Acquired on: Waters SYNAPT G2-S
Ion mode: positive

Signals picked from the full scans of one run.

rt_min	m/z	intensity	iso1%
0.48	653.4564	2.1e3	-
0.52	139.0982	2.0e3	-
0.52	166.1339	1.5e3	-
0.52	169.1085	8.3e2	-
0.52	135.0793	6.4e2	-
0.52	249.1835	5.8e2	-
0.52	83.0606	5.7e2	-
0.54	114.1028	4.4e3	-
0.54	647.4584	1.6e3	-
0.54	139.1231	1.5e3	-
0.54	169.1448	1.5e3	-
0.54	219.1357	1.1e3	-
0.54	98.0713	1.1e3	-
0.54	84.0811	5.3e2	-
0.54	198.1713	3.9e2	-
0.55	183.1605	8.8e2	-
0.55	113.0909	7.4e2	-
0.55	617.5089	6.3e2	-
0.57	167.1292	1.8e3	-
0.57	654.4594	8.4e2	-
0.57	209.1529	6.6e2	-
0.57	297.2169	5.7e2	-
0.57	182.1285	4.2e2	-
0.57	293.2100	4.2e2	-
0.59	181.1083	8.0e2	-
0.59	164.0932	7.1e2	-
0.59	205.1442	6.6e2	-
0.59	108.0556	5.8e2	-
0.59	200.0929	5.4e2	-
0.59	638.6042	4.7e2	-
0.59	206.1032	4.7e2	-
0.59	270.2788	4.6e2	-
0.59	234.1333	3.6e2	-
0.60	140.1183	1.8e3	-
0.60	222.1704	7.7e2	-
0.60	156.1494	6.4e2	-
0.60	146.9811	4.5e2	-
0.60	142.1335	3.5e2	-
0.62	128.1183	1.1e3	-
0.62	99.0919	5.3e2	-
0.62	205.1203	4.5e2	-
0.62	187.0968	4.3e2	-
0.62	221.1156	4.2e2	-
0.62	224.9112	4.0e2	-
0.62	815.6529	4.0e2	-
0.64	156.1324	1.4e3	-
0.64	113.0957	6.2e2	-
0.64	217.1200	5.9e2	-
0.64	203.1286	4.6e2	-
0.64	115.0546	4.2e2	-
0.64	283.2267	4.0e2	-
0.67	603.5325	6.1e2	-
0.67	845.6920	5.9e2	-
0.67	226.8730	4.6e2	-
0.67	160.0867	4.1e2	-
0.67	109.1013	3.9e2	-
0.69	453.2085	7.3e2	-
0.69	223.1684	4.2e2	-
0.69	191.1049	3.5e2	-
0.71	479.2712	5.5e2	-
0.71	91.0540	5.1e2	-
0.71	213.1608	4.4e2	-
0.71	81.9375	4.4e2	-
0.72	220.1124	6.4e2	-
0.72	300.8744	4.4e2	-
0.74	214.1077	6.4e2	-
0.74	373.1851	4.7e2	-
0.74	237.2209	4.2e2	-
0.74	158.9247	4.1e2	-
0.76	120.9532	3.9e2	-
0.76	561.2293	3.6e2	-
0.76	467.3726	3.3e2	-
0.78	219.0474	5.9e2	-
0.78	138.9712	5.5e2	-
0.78	226.1600	4.8e2	-
0.83	156.1502	5.2e2	-
0.83	202.8951	4.1e2	-
0.85	803.6496	4.2e2	-
0.86	577.2013	3.7e2	-
0.86	963.4184	3.4e2	-
0.88	141.0709	4.3e2	-
0.90	431.2371	4.9e2	-
